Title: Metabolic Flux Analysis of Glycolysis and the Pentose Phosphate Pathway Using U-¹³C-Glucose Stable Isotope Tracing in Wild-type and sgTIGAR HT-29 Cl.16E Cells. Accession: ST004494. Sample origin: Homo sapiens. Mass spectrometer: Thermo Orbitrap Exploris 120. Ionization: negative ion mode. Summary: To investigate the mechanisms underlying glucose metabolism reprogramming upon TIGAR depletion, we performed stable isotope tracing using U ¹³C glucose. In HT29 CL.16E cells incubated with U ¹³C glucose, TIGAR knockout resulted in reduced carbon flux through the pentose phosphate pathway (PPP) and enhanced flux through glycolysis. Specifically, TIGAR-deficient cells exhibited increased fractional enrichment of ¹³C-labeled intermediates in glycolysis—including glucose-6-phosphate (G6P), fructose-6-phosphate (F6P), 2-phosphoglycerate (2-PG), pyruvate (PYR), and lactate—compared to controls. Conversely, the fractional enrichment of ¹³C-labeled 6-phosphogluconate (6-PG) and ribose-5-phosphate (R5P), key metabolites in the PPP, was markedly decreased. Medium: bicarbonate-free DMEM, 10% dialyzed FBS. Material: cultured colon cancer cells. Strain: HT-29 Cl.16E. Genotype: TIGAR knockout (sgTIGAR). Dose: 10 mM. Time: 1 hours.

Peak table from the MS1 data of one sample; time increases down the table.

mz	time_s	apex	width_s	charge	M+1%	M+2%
857.5186	33	6.2e5	2	1	44	-
881.5187	33	6.1e5	2	1	41	-
563.3467	33	5.9e5	2	1	34	-
566.3828	33	5.7e5	2	1	39	-
215.1653	33	4.7e5	1	-	-	-
859.5346	33	4.7e5	2	1	51	-
256.1919	33	4.2e5	2	-	-	-
662.3653	33	4.1e5	2	1	29	-
784.5139	33	4.0e5	2	1	60	-
327.2178	33	3.9e5	2	-	-	-
608.3930	33	3.7e5	3	-	-	-
241.1445	33	2.9e5	5	-	-	-
225.1860	33	2.7e5	3	-	-	-
492.2732	33	2.6e5	3	-	-	-
345.1554	33	2.5e5	1	-	-	-
141.0921	33	2.3e5	2	-	-	-
259.1116	33	2.1e5	3	-	-	-
155.1077	33	2.1e5	1	-	-	-
556.3168	33	2.0e5	3	-	-	-
726.4566	33	1.9e5	2	-	-	-
481.2572	33	1.9e5	2	-	-	-
540.3671	33	1.5e6	2	1	33	-
537.3311	33	1.1e6	2	1	26	-
568.3621	33	1.0e6	2	1	35	-
345.2282	33	9.0e5	1	-	-	-
462.2991	33	8.8e5	2	1	26	-
540.3306	33	8.4e5	1	1	17	-
277.0176	33	7.6e5	1	-	-	-
604.3626	33	7.3e5	2	1	31	-
568.3987	33	7.2e5	2	1	27	-
636.3496	33	6.6e5	2	1	36	-
134.0471	33	6.4e5	1	-	-	-
163.0612	33	6.4e5	2	-	-	-
339.0407	33	6.3e5	1	-	-	-
401.0877	33	6.1e5	1	-	-	-
198.0772	33	5.8e5	1	-	-	-
566.3462	33	5.8e5	2	1	29	-
249.0323	33	4.9e5	1	-	-	-
450.2990	33	4.3e5	1	-	-	-
185.1183	33	4.2e5	1	-	-	-
341.0377	33	4.1e5	1	-	-	-
565.3620	33	4.1e5	3	1	35	-
487.3056	33	4.1e5	2	-	-	-
805.4875	33	4.1e5	2	1	67	-
255.1027	33	3.7e5	1	-	-	-
94.0298	33	3.7e5	1	-	-	-
287.2228	33	3.3e5	2	-	-	-
483.1696	33	3.2e5	1	-	-	-
502.2577	33	3.2e5	2	-	-	-
513.2025	33	3.1e5	1	-	-	-
779.4712	33	3.1e5	1	1	74	-
435.2516	33	2.6e5	1	-	-	-
634.3341	33	2.6e5	1	-	-	-
217.1081	33	2.6e5	2	-	-	-
466.3304	33	2.5e5	2	-	-	-
530.3020	33	2.5e5	2	-	-	-
678.3996	33	2.5e5	2	-	-	-
120.0316	33	2.3e5	53	-	-	-
227.1289	33	2.2e5	2	-	-	-
753.4194	33	2.1e5	1	-	-	-
535.3150	33	2.1e5	1	-	-	-
406.2083	33	2.0e5	2	-	-	-
740.4929	33	2.0e5	2	-	-	-
255.1602	33	1.9e5	2	-	-	-
832.5128	33	1.9e5	4	-	-	-
271.1551	33	1.7e5	2	-	-	-
606.3780	33	1.7e5	4	-	-	-
299.1865	33	1.7e5	2	-	-	-
526.2943	33	1.9e6	2	1	28	-
526.3146	33	1.5e6	2	1	25	10
221.0819	33	1.5e6	1	-	-	-
452.2783	33	1.2e6	2	1	23	-
285.1262	33	1.1e6	1	-	-	-
365.1176	33	1.0e6	1	-	-	-
699.4171	33	9.4e5	2	1	40	12
343.2125	33	8.1e5	2	-	-	-
502.2941	33	8.1e5	2	1	29	-
476.2783	33	6.2e5	2	1	30	-
287.1400	33	5.9e5	1	-	-	-
301.2021	33	5.6e5	1	-	-	-
408.2239	33	5.2e5	2	-	-	-
225.1608	33	4.6e5	1	-	-	-
713.3970	33	4.6e5	2	1	58	-
725.3885	33	4.1e5	1	-	-	-
129.0921	33	4.0e5	2	-	-	-
331.2490	33	3.8e5	1	-	-	-
450.2067	33	3.8e5	1	-	-	-
444.1875	33	3.5e5	1	-	-	-
282.9822	33	3.3e5	1	-	-	-
395.2075	33	2.8e5	1	-	-	-
676.3830	33	2.7e5	2	1	41	-
225.1496	33	2.6e5	5	-	-	-
262.9760	33	2.5e5	1	-	-	-
259.1915	33	2.5e5	1	-	-	-
711.3813	33	2.5e5	1	-	-	-
229.1444	33	2.4e5	1	-	-	-
93.0346	33	2.2e5	1	-	-	-
264.1581	33	2.2e5	2	-	-	-
409.2358	33	2.2e5	2	-	-	-
453.1766	33	2.2e5	1	-	-	-
341.1970	33	2.1e5	2	-	-	-
257.1758	33	2.1e5	2	-	-	-
149.0608	33	2.0e5	1	-	-	-
123.9021	33	2.0e5	2	-	-	-
751.4036	33	2.0e5	1	-	-	-
351.1846	33	1.9e5	1	-	-	-
450.2626	33	1.7e6	2	1	23	-
329.1905	33	1.6e6	1	1	22	-
498.2893	33	1.5e6	2	1	31	-
639.3961	33	6.1e5	2	1	29	-
296.0823	33	5.8e5	1	-	-	-
777.4495	33	4.9e5	2	1	45	-
474.2627	33	1.7e5	2	-	-	-
171.0598	34	7.2e5	1	1	12	-
751.4337	34	4.2e5	2	1	47	-
667.1905	34	3.2e5	1	-	-	-
158.0611	34	2.3e5	2	-	-	-
71.9914	34	2.2e5	1	-	-	-
702.3918	34	2.2e5	2	-	-	-
653.3758	34	2.2e5	2	-	-	-
389.0269	34	1.9e5	1	-	-	-
76.0028	34	1.9e5	2	-	-	-
232.9754	34	1.9e5	6	-	-	-
142.0203	34	1.7e5	64	-	-	-
415.0946	34	1.3e6	2	1	20	-
188.0387	34	8.1e5	2	-	-	-
171.1027	34	4.0e5	4	-	-	-
433.0167	34	2.2e5	1	-	-	-
201.0255	35	4.9e5	26	-	-	-
112.9856	35	1.3e6	3	-	-	-
307.1122	35	1.8e5	4	1	20	-
188.9863	36	5.0e5	2	-	-	-
95.0251	37	2.0e5	4	-	-	-
347.2439	38	3.5e5	7	-	-	-
223.0283	40	1.5e6	1	-	-	-
207.0121	42	1.9e5	9	-	-	-
223.0284	45	1.7e6	51	-	-	-
158.9391	46	1.9e5	35	-	-	-
137.0245	46	1.8e5	5	-	-	-
115.0765	47	2.3e5	7	-	-	-
101.0608	47	3.2e5	8	-	-	-
160.9355	47	1.8e5	53	-	-	-
289.1017	48	2.5e5	6	1	19	-
182.0459	49	5.8e5	6	-	-	-
119.9470	50	3.0e5	15	-	-	-
111.0200	50	4.1e5	4	1	6	-
371.0594	50	4.0e5	13	-	-	-
146.9084	52	2.0e5	2	-	-	-
211.0588	52	2.8e5	8	-	-	-
214.0333	53	3.6e5	8	-	-	-
119.9470	53	3.3e5	3	-	-	-
165.0782	54	2.7e5	6	-	-	-
80.9652	54	5.3e5	3	-	-	-
95.0251	54	2.6e5	3	-	-	-
119.9470	56	3.4e5	2	-	-	-
169.0699	57	4.8e5	2	-	-	-
116.9286	57	7.2e5	23	-	-	-
119.9470	57	3.7e5	2	-	-	-
142.0874	57	2.7e5	9	1	10	-
122.0612	58	4.5e5	5	-	-	-
169.0700	58	4.7e5	4	1	6	-
138.0561	58	4.7e5	2	1	8	-
168.9893	58	5.2e5	2	-	-	-
116.9286	59	7.2e5	3	-	-	-
119.9470	59	3.6e5	2	-	-	-
273.1708	61	2.6e5	13	1	18	-
201.0255	61	3.1e5	3	1	8	-
116.9286	62	6.9e5	2	-	-	-
119.9470	62	3.8e5	3	-	-	-
85.0043	63	4.1e5	15	-	-	-
134.8947	63	2.8e5	3	-	-	-
184.0696	63	3.9e5	1	-	-	-
116.9286	63	6.7e5	2	-	-	-
201.0255	63	3.0e5	2	-	-	-
162.0772	64	4.0e5	1	-	-	-
139.0765	65	1.0e6	5	-	-	-
119.9470	65	3.1e5	1	-	-	-
134.8947	65	3.0e5	4	-	-	-
290.0259	65	2.6e5	5	1	12	-
376.0342	65	2.0e5	10	-	-	-
162.0772	65	8.8e5	3	1	7	-
287.0513	65	3.8e5	5	1	13	-
85.9996	65	1.9e5	26	-	-	-
205.0482	65	1.8e5	5	-	-	-
158.9391	65	1.7e5	7	-	-	-
116.9286	66	7.2e5	3	-	-	-
268.0439	66	6.8e5	5	1	11	-
101.0608	66	1.4e6	5	-	-	-
375.0308	66	9.1e5	10	-	-	-
438.0265	66	5.5e5	9	-	-	-
457.0340	66	2.8e5	10	1	27	-
130.0874	67	1.7e5	17	-	-	-
168.9894	67	5.8e5	10	-	-	-
168.0666	67	3.7e5	5	-	-	-
116.9286	68	6.8e5	9	-	-	-
119.9470	69	3.8e5	5	-	-	-
168.9894	70	5.1e5	9	-	-	-
134.0473	73	7.9e5	4	1	11	-
119.9470	73	3.8e5	2	-	-	-
266.0895	75	2.4e5	6	-	-	-
143.9915	76	3.9e5	44	-	-	-
119.9470	76	3.7e5	3	-	-	-
116.9286	76	5.8e5	2	-	-	-
85.0043	77	3.8e5	12	-	-	-
116.9286	78	5.8e5	4	-	-	-
168.9894	79	4.6e5	2	-	-	-
126.9051	81	1.8e6	2	-	-	-
168.9894	81	5.0e5	2	-	-	-
522.2838	81	3.2e5	44	-	-	-
211.8826	81	2.8e5	2	-	-	-
85.0043	81	2.9e5	3	-	-	-
143.9915	83	4.0e5	5	-	-	-
599.3210	83	2.0e5	32	-	-	-
116.9286	84	6.1e5	3	-	-	-
243.0622	84	1.2e6	4	1	11	-
119.9470	84	3.8e5	3	-	-	-
597.3046	85	5.8e5	38	-	-	-
143.9915	85	4.0e5	7	-	-	-
279.0390	85	2.6e5	5	1	12	35
200.0564	85	1.8e5	5	-	-	-
116.9286	85	5.8e5	1	-	-	-
121.0295	86	5.4e5	1	-	-	-
387.0261	87	2.2e5	42	-	-	-
190.0370	87	2.2e5	12	1	9	-
598.3080	87	1.8e5	33	-	-	-
112.0517	87	1.2e6	2	-	-	-
223.0202	87	2.4e5	27	-	-	-
154.9474	87	1.9e5	69	-	-	-
121.0295	88	8.8e5	4	1	9	-
116.9286	88	6.2e5	4	-	-	-
305.0231	88	3.6e5	41	-	-	-
192.0666	88	2.7e5	3	-	-	-
116.9725	88	1.8e5	9	-	-	-
112.0517	88	1.3e6	3	1	4	-
83.0251	90	6.5e5	4	1	3	-
116.9286	90	5.2e5	6	-	-	-
168.9894	91	4.7e5	4	-	-	-
195.0874	91	5.3e5	1	-	-	-
234.9915	92	3.6e5	4	-	-	-
192.0666	93	2.9e5	2	-	-	-
135.0663	93	2.2e5	3	-	-	-
101.0608	93	1.5e6	4	-	-	-
195.0874	93	8.3e5	3	1	9	-
143.9915	93	4.2e5	3	-	-	-
183.0639	93	2.0e5	4	-	-	-
209.0455	93	2.6e5	3	1	13	-
223.0284	94	1.2e6	55	-	-	-
171.8853	94	2.5e5	1	-	-	-
101.0608	95	1.8e6	2	-	-	-
231.9435	95	1.4e6	1	-	-	-
130.0874	95	2.2e5	31	-	-	-
115.9207	95	3.5e5	1	-	-	-
757.7829	95	4.1e5	4	-	-	-
562.0838	95	4.0e5	4	-	-	-
807.2466	95	3.2e5	4	-	-	-
73.0295	95	3.1e5	45	-	-	-
993.1752	95	1.7e5	4	-	-	-
152.9114	95	1.3e6	2	-	-	-
663.0353	95	4.6e5	4	1	22	10
578.0579	95	2.1e5	4	-	-	-
722.2691	95	1.9e5	4	1	36	-
486.8762	96	1.2e6	4	-	-	-
241.8990	96	4.7e5	3	-	-	-
417.8726	96	4.4e5	4	-	-	-
370.1467	96	2.5e5	4	-	-	-
307.1511	96	2.3e5	3	-	-	-
152.9115	96	1.5e6	1	-	-	-
240.9021	96	3.3e5	4	-	-	-
136.8917	96	2.6e5	3	-	-	-
977.2009	96	2.6e5	4	1	36	-
162.9138	96	2.4e5	3	-	-	-
688.7791	96	2.3e5	4	-	-	-
201.0709	96	2.1e5	3	-	-	-
247.8923	96	1.5e6	4	1	7	26
134.8947	96	7.5e5	3	-	-	-
115.9207	96	7.4e5	2	-	-	-
203.0866	96	5.7e5	4	-	-	-
106.9185	96	5.7e5	3	-	-	-
195.9060	96	4.2e5	3	-	-	-
213.9165	96	2.9e5	3	-	-	-
120.0316	96	2.2e5	28	-	-	-
200.9085	96	2.1e5	3	-	-	-
647.0613	97	1.1e6	4	1	15	-
571.8539	97	1.1e6	4	-	-	-
225.9266	97	9.7e5	4	-	-	-
316.9211	97	8.3e5	4	-	-	-
197.9064	97	6.5e5	4	-	-	-
901.9939	97	5.6e5	4	-	-	-
741.8092	97	5.0e5	4	-	-	-
231.9435	97	1.7e6	3	-	-	-
401.8986	97	1.7e6	4	-	-	-
152.9114	97	1.4e6	2	-	-	-
732.0390	97	1.0e6	4	1	16	7
817.0167	97	8.1e5	4	1	21	-
656.8314	97	6.8e5	4	-	-	-
587.8278	97	6.3e5	4	-	-	-
748.0129	97	6.1e5	4	-	-	-
832.9905	97	5.8e5	4	1	16	16
502.8503	97	5.6e5	4	-	-	-
672.8054	97	5.5e5	4	-	-	-
917.9679	97	4.8e5	4	1	21	13
892.2239	97	3.3e5	4	-	-	-
199.9017	97	3.1e5	3	-	-	-
842.7606	97	3.0e5	4	-	-	-
1002.9452	97	2.8e5	4	1	27	-
826.7867	97	2.4e5	4	-	-	-
603.8017	97	1.8e5	4	-	-	-
927.7380	97	1.7e5	4	-	-	-
202.0788	97	9.3e5	4	1	18	-
168.9894	97	5.9e5	8	-	-	-
986.9713	97	3.5e5	4	1	26	-
208.1190	97	3.1e5	5	1	15	-
773.7566	97	2.2e5	4	-	-	-
334.9780	97	5.2e5	2	1	10	45
101.0608	98	1.6e6	5	-	-	-
171.8854	98	3.2e5	2	-	-	-
112.0517	98	3.8e5	33	-	-	-
119.9470	99	1.9e5	1	-	-	-
143.9915	100	3.6e5	3	-	-	-
153.0670	100	5.1e5	5	1	9	-
238.0445	101	5.5e5	5	1	8	6
116.9286	101	4.6e5	3	-	-	-
235.0700	101	4.7e5	5	1	11	7
168.9893	101	4.2e5	1	-	-	-
158.0823	101	3.0e5	8	1	10	-
119.9470	103	3.3e5	6	-	-	-
143.9915	105	4.6e5	6	-	-	-
168.9894	106	4.2e5	9	-	-	-
178.0510	106	3.6e5	5	-	-	-
119.9470	107	3.3e5	5	-	-	-
143.9915	108	4.9e5	4	-	-	-
116.9725	110	1.7e5	3	-	-	-
108.0204	110	2.0e5	4	-	-	-
236.0037	110	3.9e5	4	1	6	-
163.0183	111	5.8e5	2	1	5	6
136.0074	111	4.4e5	2	-	-	-
247.9959	112	2.1e5	4	-	-	-
85.0043	112	3.4e5	25	-	-	-
168.9893	113	3.8e5	2	1	4	-
143.9915	113	5.0e5	4	-	-	-
168.9893	115	3.7e5	2	-	-	-
143.9915	115	5.0e5	1	-	-	-
160.9355	116	1.7e5	20	-	-	-
119.9470	117	2.1e5	2	-	-	-
143.9915	117	5.0e5	2	-	-	-
87.0451	117	2.2e5	6	-	-	-
117.0558	117	2.0e5	4	1	7	-
119.9470	120	2.5e5	2	-	-	-
267.0735	120	3.2e5	4	1	15	-
143.9915	121	5.7e5	4	1	3	-
168.9894	121	3.0e5	7	-	-	-
116.9725	121	2.1e5	2	-	-	-
119.9470	123	2.5e5	2	-	-	-
223.0201	123	3.4e5	31	-	-	-
387.0262	124	3.4e5	30	-	-	-
201.0255	125	1.5e6	45	-	-	-
305.0231	126	4.9e5	30	1	11	-
130.0874	126	1.7e5	5	-	-	-
203.0231	126	2.4e5	25	-	-	-
283.0286	126	2.0e5	17	-	-	-
236.9713	126	1.8e5	19	-	-	-
143.9915	127	6.3e5	8	-	-	-
119.9470	127	2.3e5	1	-	-	-
116.9725	127	1.8e5	5	-	-	-
234.9758	127	4.2e5	28	-	-	-
143.0462	130	2.2e5	1	-	-	-
410.0809	130	3.8e5	8	1	15	-
130.0510	131	3.5e5	3	1	8	-
235.9737	131	3.4e5	55	-	-	-
144.0666	131	1.9e5	4	-	-	-
148.0485	131	6.0e5	2	1	6	-
116.9286	131	4.6e5	24	-	-	-
128.0354	131	2.0e5	9	-	-	-
143.0462	131	1.3e6	1	-	-	-
197.1547	131	1.8e5	8	1	20	-
224.0276	132	3.7e5	6	1	9	-
388.0864	132	1.9e5	7	-	-	-
367.1065	132	4.2e5	4	1	19	-
160.9355	132	3.7e5	6	-	-	-
221.1135	132	2.2e5	4	-	-	-
493.1443	132	2.2e5	5	1	40	-
280.0125	132	2.0e5	5	-	-	-
516.1422	132	2.0e5	4	-	-	-
702.1997	132	3.7e5	4	1	44	13
411.1411	132	2.7e5	4	1	29	15
718.1736	132	1.8e5	4	-	-	-
433.1356	132	1.0e6	4	1	20	5
72.0091	132	1.0e6	2	-	-	-
538.1935	132	7.2e5	3	1	29	6
222.0303	132	6.9e5	6	-	-	-
620.1965	132	5.7e5	4	1	42	-
807.2576	132	2.1e5	3	1	39	-
600.1164	132	1.7e5	5	-	-	-
143.0462	133	1.8e6	2	1	6	-
116.9286	133	4.3e5	2	-	-	-
103.0401	133	2.9e5	5	-	-	-
398.1568	133	2.3e5	3	-	-	-
518.1133	133	2.2e5	4	1	21	-
784.2023	133	1.9e5	4	1	41	-
725.2544	133	1.8e5	3	1	37	-
